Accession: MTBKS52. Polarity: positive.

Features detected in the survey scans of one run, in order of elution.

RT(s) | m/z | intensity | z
643 | 139.985 | 3.2e1 | -
643 | 182.188 | 7.1e0 | -
643 | 469.137 | 7.1e0 | -
643 | 130.969 | 3.1e1 | -
644 | 111.980 | 1.3e1 | -
644 | 130.006 | 1.6e1 | -
644 | 138.979 | 8.1e0 | -
645 | 102.092 | 9.8e0 | -
647 | 140.995 | 1.6e1 | -
647 | 144.978 | 7.1e0 | -
647 | 101.508 | 7.1e0 | -
648 | 139.989 | 3.2e1 | -
648 | 115.967 | 2.7e1 | -
648 | 101.067 | 8.1e0 | -
649 | 130.969 | 2.6e1 | -
649 | 154.981 | 1.0e1 | -
650 | 158.002 | 2.8e1 | -
650 | 171.995 | 7.1e0 | -
651 | 117.964 | 1.2e1 | -
651 | 303.879 | 9.1e0 | -
652 | 159.966 | 1.0e1 | -
652 | 1046.515 | 7.1e0 | -
652 | 100.010 | 1.0e1 | -
652 | 101.072 | 9.6e0 | -
653 | 101.011 | 7.9e0 | -
654 | 141.963 | 5.3e1 | -
654 | 165.985 | 7.1e0 | -
655 | 128.956 | 3.1e1 | -
656 | 113.015 | 2.0e1 | -
656 | 111.984 | 1.4e1 | -
656 | 112.518 | 1.2e1 | -
657 | 143.960 | 2.4e1 | -
657 | 184.984 | 2.3e1 | -
657 | 157.999 | 2.0e1 | -
659 | 110.519 | 7.1e0 | -
659 | 577.271 | 3.4e1 | -
659 | 279.225 | 1.6e1 | -
660 | 331.131 | 2.0e1 | -
660 | 353.144 | 9.1e0 | -
660 | 577.278 | 3.5e1 | -
660 | 186.958 | 3.4e1 | -
661 | 140.999 | 1.7e1 | -
661 | 259.203 | 9.1e0 | -
662 | 102.091 | 9.7e0 | -
663 | 112.959 | 1.0e1 | -
664 | 130.966 | 2.7e1 | -
664 | 360.253 | 5.4e1 | 1
664 | 130.007 | 1.1e1 | -
664 | 243.882 | 1.0e1 | -
665 | 315.200 | 3.1e1 | -
665 | 115.967 | 2.3e1 | -
665 | 141.958 | 5.3e1 | -
665 | 143.962 | 2.0e1 | -
665 | 662.356 | 7.1e0 | -
666 | 110.017 | 3.3e1 | -
666 | 139.989 | 3.0e1 | -
666 | 732.302 | 1.5e1 | -
666 | 112.517 | 1.3e1 | -
666 | 338.282 | 1.1e1 | -
668 | 469.232 | 3.3e1 | -
669 | 558.164 | 2.4e1 | -
669 | 111.983 | 2.0e1 | -
669 | 559.161 | 1.8e1 | -
670 | 527.236 | 3.0e1 | 1
670 | 101.074 | 1.1e1 | -
670 | 112.518 | 1.4e1 | -
671 | 143.958 | 2.1e1 | -
671 | 130.009 | 1.6e1 | -
672 | 558.173 | 1.6e1 | -
672 | 241.886 | 1.4e1 | -
673 | 128.952 | 3.0e1 | -
673 | 113.013 | 1.2e1 | -
673 | 291.191 | 2.1e1 | -
673 | 982.525 | 1.3e1 | -
674 | 184.987 | 2.3e1 | -
674 | 392.173 | 1.1e1 | -
676 | 110.018 | 3.0e1 | -
676 | 169.978 | 1.2e1 | -
676 | 288.624 | 3.2e1 | -
676 | 113.018 | 1.3e1 | -
677 | 542.308 | 4.7e1 | -
677 | 548.285 | 2.7e1 | -
677 | 278.616 | 1.9e1 | -
677 | 546.776 | 1.3e1 | -
677 | 524.158 | 7.1e0 | -
677 | 287.627 | 3.3e1 | 2
677 | 619.251 | 3.0e1 | -
677 | 547.297 | 2.1e1 | -
678 | 141.959 | 3.9e1 | -
678 | 602.254 | 1.5e1 | -
678 | 241.883 | 1.5e1 | -
678 | 581.288 | 3.9e1 | -
678 | 636.201 | 2.6e1 | -
679 | 601.258 | 3.0e1 | -
679 | 535.222 | 2.0e1 | -
679 | 637.187 | 4.2e1 | -
679 | 639.176 | 1.0e1 | -
680 | 581.271 | 4.4e1 | -
680 | 143.963 | 2.8e1 | -
680 | 182.972 | 2.0e1 | -
680 | 112.956 | 1.2e1 | -
680 | 596.308 | 4.1e1 | -
680 | 139.990 | 3.7e1 | -
681 | 543.774 | 1.6e1 | -
682 | 546.348 | 4.0e1 | -
682 | 568.219 | 3.4e1 | -
682 | 145.958 | 1.0e1 | -
682 | 560.365 | 4.8e1 | -
682 | 184.986 | 2.4e1 | -
682 | 617.225 | 1.7e1 | -
682 | 243.209 | 1.4e1 | -
682 | 159.966 | 9.1e0 | -
683 | 569.227 | 3.5e1 | -
683 | 701.368 | 2.5e1 | -
683 | 102.016 | 1.0e1 | -
683 | 100.010 | 8.1e0 | -
683 | 337.275 | 4.3e1 | -
683 | 355.283 | 3.0e1 | -
684 | 113.965 | 5.0e1 | -
684 | 140.996 | 1.5e1 | -
684 | 169.974 | 9.0e0 | -
684 | 100.959 | 7.2e0 | -
684 | 125.965 | 7.1e0 | -
685 | 142.988 | 7.1e0 | -
685 | 113.014 | 1.6e1 | -
685 | 144.987 | 9.1e0 | -
685 | 775.433 | 9.1e0 | -
685 | 102.130 | 7.1e0 | -
686 | 184.982 | 2.4e1 | -
687 | 115.967 | 3.4e1 | -
688 | 111.520 | 3.1e1 | -
688 | 165.987 | 1.1e1 | -
689 | 112.519 | 1.8e1 | -
689 | 480.817 | 8.1e0 | -
689 | 337.269 | 2.0e1 | -
689 | 500.271 | 1.5e1 | -
690 | 275.197 | 2.5e1 | -
690 | 156.987 | 1.1e1 | -
690 | 410.186 | 1.0e1 | -
690 | 985.559 | 8.1e0 | -
690 | 281.094 | 8.1e0 | -
690 | 143.960 | 2.9e1 | -
691 | 111.983 | 1.6e1 | -
691 | 293.205 | 1.2e1 | -
691 | 111.517 | 2.2e1 | -
692 | 507.271 | 5.3e1 | -
692 | 139.987 | 4.1e1 | -
692 | 489.254 | 3.7e1 | -
692 | 560.166 | 1.7e1 | -
693 | 240.101 | 2.6e1 | -
693 | 287.628 | 3.8e1 | -
693 | 523.329 | 2.9e1 | -
693 | 521.781 | 1.1e1 | -
694 | 165.995 | 1.5e1 | -
694 | 143.962 | 3.7e1 | -
694 | 130.965 | 2.0e1 | -
695 | 101.069 | 1.1e1 | -
695 | 401.293 | 7.1e0 | -
696 | 115.962 | 2.1e1 | -
696 | 573.239 | 8.1e0 | -
696 | 635.197 | 2.9e1 | -
696 | 113.014 | 1.9e1 | -
696 | 141.000 | 1.1e1 | -
696 | 223.993 | 8.1e0 | -
697 | 157.999 | 2.1e1 | -
697 | 637.196 | 1.8e1 | -
697 | 117.960 | 1.0e1 | -
697 | 130.008 | 1.0e1 | -
697 | 546.358 | 5.5e1 | -
697 | 543.263 | 4.2e1 | -
697 | 111.521 | 3.3e1 | -
697 | 539.286 | 2.5e1 | -
697 | 279.232 | 2.0e1 | -
697 | 553.274 | 1.9e1 | -
697 | 313.022 | 1.0e1 | -
697 | 169.983 | 1.0e1 | -
697 | 229.145 | 1.0e1 | -
698 | 544.274 | 2.9e1 | -
698 | 633.192 | 2.2e1 | -
698 | 144.976 | 7.7e0 | -
699 | 143.959 | 2.6e1 | -
700 | 100.011 | 1.1e1 | -
700 | 169.977 | 7.1e0 | -
700 | 186.962 | 4.4e1 | -
700 | 115.966 | 2.6e1 | -
700 | 169.983 | 1.0e1 | -
701 | 154.994 | 2.2e1 | -
701 | 117.958 | 1.1e1 | -
702 | 313.267 | 1.4e1 | -
702 | 128.952 | 2.7e1 | -
702 | 650.201 | 2.1e1 | -
702 | 130.008 | 1.1e1 | -
702 | 149.953 | 9.8e0 | -
703 | 338.271 | 3.2e1 | -
703 | 653.207 | 1.7e1 | -
704 | 140.995 | 1.9e1 | -
704 | 142.993 | 1.2e1 | -
704 | 335.153 | 1.0e1 | -
705 | 158.964 | 5.4e1 | -
705 | 101.073 | 1.3e1 | -
